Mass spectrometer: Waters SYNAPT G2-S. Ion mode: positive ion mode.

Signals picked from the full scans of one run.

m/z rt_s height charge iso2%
920.688 586 3.7e3 - -
493.349 586 7.6e2 1 -
510.888 586 6.3e2 2 -
790.586 586 4.7e2 - -
215.126 586 4.4e2 - -
870.636 586 2.9e2 - -
549.484 586 2.8e2 - -
877.662 587 2.2e3 - -
519.404 587 8.7e2 2 -
684.521 587 6.8e2 - -
510.892 587 5.7e2 2 -
556.444 587 5.5e2 - -
728.550 587 5.4e2 1 -
772.578 587 5.4e2 - -
1020.774 587 4.7e2 1 -
526.432 587 4.3e2 - -
857.707 587 3.7e2 - -
614.478 587 3.7e2 - -
839.135 587 3.1e2 - -
534.311 587 3.1e2 - -
794.599 587 2.9e2 - -
301.072 587 2.7e2 - -
640.497 588 5.4e2 - -
539.373 588 4.4e2 - -
729.552 588 3.5e2 - -
753.535 588 3.3e2 - -
684.530 588 2.9e2 - -
172.095 588 2.8e2 - -
788.607 589 5.0e3 1 9
811.579 589 3.8e2 - -
325.270 589 3.6e2 - -
103.076 589 2.8e2 - -
512.419 589 2.7e2 - -
744.581 590 4.9e3 - -
746.597 590 4.4e2 - -
865.672 590 3.2e2 - -
818.673 590 3.1e2 - -
815.600 590 3.0e2 - -
921.729 590 2.9e2 - -
621.460 590 2.7e2 - -
577.370 591 6.8e2 - -
677.513 591 5.3e2 - -
841.667 591 4.5e2 - -
795.608 591 4.0e2 - -
733.541 591 3.9e2 - -
593.338 591 3.7e2 - -
685.528 591 3.5e2 - -
724.038 591 3.0e2 - -
593.348 591 2.8e2 - -
1009.787 591 2.8e2 - -
311.293 592 3.7e2 - -
869.690 592 2.7e2 - -
612.504 593 3.6e3 - -
453.440 593 5.8e2 - -
430.388 593 4.2e2 - -
703.488 593 3.5e2 - -
822.757 593 3.4e2 - -
187.144 593 3.1e2 - -
777.633 593 2.9e2 - -
568.477 594 3.5e3 - -
406.328 594 6.8e2 - -
523.338 594 4.8e2 - -
843.691 594 4.4e2 - -
870.648 594 4.1e2 - -
512.377 594 4.0e2 - -
570.459 594 3.5e2 - -
551.335 594 2.9e2 - -
748.554 594 2.7e2 - -
228.203 594 2.7e2 - -
347.316 595 5.9e2 - -
507.364 595 4.7e2 - -
351.142 595 3.9e2 - -
449.264 595 3.5e2 - -
782.723 595 3.5e2 - -
583.407 595 3.1e2 - -
353.303 596 1.1e3 - -
304.302 596 6.1e2 - -
738.569 596 5.1e2 - -
694.542 596 3.9e2 - -
770.566 596 3.8e2 - -
418.265 596 2.9e2 - -
771.607 596 2.7e2 - -
194.116 596 2.7e2 - -
732.604 597 2.9e2 - -
149.023 599 2.7e3 - -
644.462 599 7.5e2 - -
391.341 599 6.3e2 - -
823.756 599 4.4e2 - -
391.284 599 4.2e2 - -
693.530 599 4.2e2 - -
668.618 599 3.6e2 - -
769.593 599 3.2e2 - -
756.630 599 3.1e2 - -
895.709 599 2.9e2 - -
379.197 599 2.8e2 - -
351.099 599 2.8e2 - -
479.333 599 2.7e2 - -
548.425 600 1.9e3 2 -
539.911 600 5.9e2 2 -
787.590 600 5.1e2 - -
838.634 600 3.2e2 - -
787.616 600 3.2e2 - -
435.367 600 3.1e2 - -
627.431 600 2.7e2 - -
594.370 601 3.9e2 1 -
716.550 601 3.9e2 - -
452.394 601 3.6e2 - -
607.362 601 3.2e2 - -
551.344 601 2.9e2 - -
689.494 601 2.9e2 - -
731.580 601 2.8e2 - -
705.548 601 2.7e2 - -
540.447 602 8.6e2 1 -
628.499 602 6.7e2 1 -
496.420 602 6.5e2 - -
839.289 602 5.0e2 - -
747.557 602 4.8e2 - -
719.522 602 4.7e2 - -
672.525 602 4.1e2 - -
752.558 602 4.0e2 2 -
701.528 602 4.0e2 - -
677.477 602 3.9e2 - -
720.522 602 3.8e2 - -
857.692 602 3.8e2 - -
661.499 602 3.5e2 - -
883.721 602 3.3e2 - -
914.675 602 3.0e2 - -
337.274 602 2.8e2 - -
865.682 602 2.8e2 - -
718.567 602 2.7e2 - -
816.653 602 2.7e2 - -
654.512 603 6.4e2 - -
705.504 603 6.0e2 1 -
689.531 603 5.7e2 - -
831.673 603 5.5e2 - -
871.712 603 5.2e2 - -
803.652 603 4.7e2 1 -
829.724 603 4.1e2 1 -
820.740 603 4.0e2 - -
797.625 603 4.0e2 - -
813.693 603 3.7e2 1 -
663.456 603 3.6e2 - -
598.627 603 3.4e2 - -
790.635 603 3.2e2 - -
675.516 603 3.2e2 1 -
820.636 603 3.2e2 - -
577.436 603 3.1e2 - -
787.677 603 3.0e2 - -
678.478 603 3.0e2 - -
507.318 603 2.9e2 - -
584.473 604 7.2e2 1 -
844.686 604 3.7e2 - -
722.535 604 2.8e2 - -
621.363 605 4.9e2 - -
583.401 605 3.6e2 - -
311.294 606 7.9e2 - -
621.375 606 6.3e2 - -
605.404 606 4.4e2 - -
897.727 606 4.0e2 - -
449.266 606 3.7e2 - -
402.355 606 3.3e2 - -
512.377 607 3.0e2 - -
427.280 607 2.8e2 - -
814.587 608 5.9e2 - -
684.575 608 3.2e2 - -
703.555 608 2.9e2 - -
745.543 608 2.9e2 - -
858.613 608 2.9e2 - -
748.548 609 2.7e2 - -
187.145 609 2.7e2 - -
909.708 609 2.7e2 - -
593.418 610 4.9e2 - -
563.400 610 4.5e2 - -
335.168 610 4.1e2 - -
417.239 610 3.7e2 - -
485.302 610 3.3e2 - -
813.603 610 3.3e2 - -
583.405 610 3.2e2 - -
313.184 610 2.7e2 - -
338.342 611 4.5e3 1 -
263.237 611 4.2e2 - -
794.726 611 3.2e2 - -
439.222 611 3.2e2 - -
788.575 611 3.0e2 - -
414.273 611 2.9e2 - -
782.591 612 4.3e2 - -
368.424 612 3.4e2 - -
733.534 612 3.2e2 - -
313.271 612 2.9e2 - -
683.515 612 2.8e2 - -
688.497 612 2.8e2 - -
577.445 613 2.1e3 2 -
769.545 613 1.8e3 1 -
489.209 613 6.9e2 - -
568.933 613 5.7e2 2 -
539.374 613 5.6e2 - -
703.545 613 4.5e2 - -
827.708 613 4.5e2 1 -
813.635 613 3.6e2 - -
665.388 613 3.6e2 - -
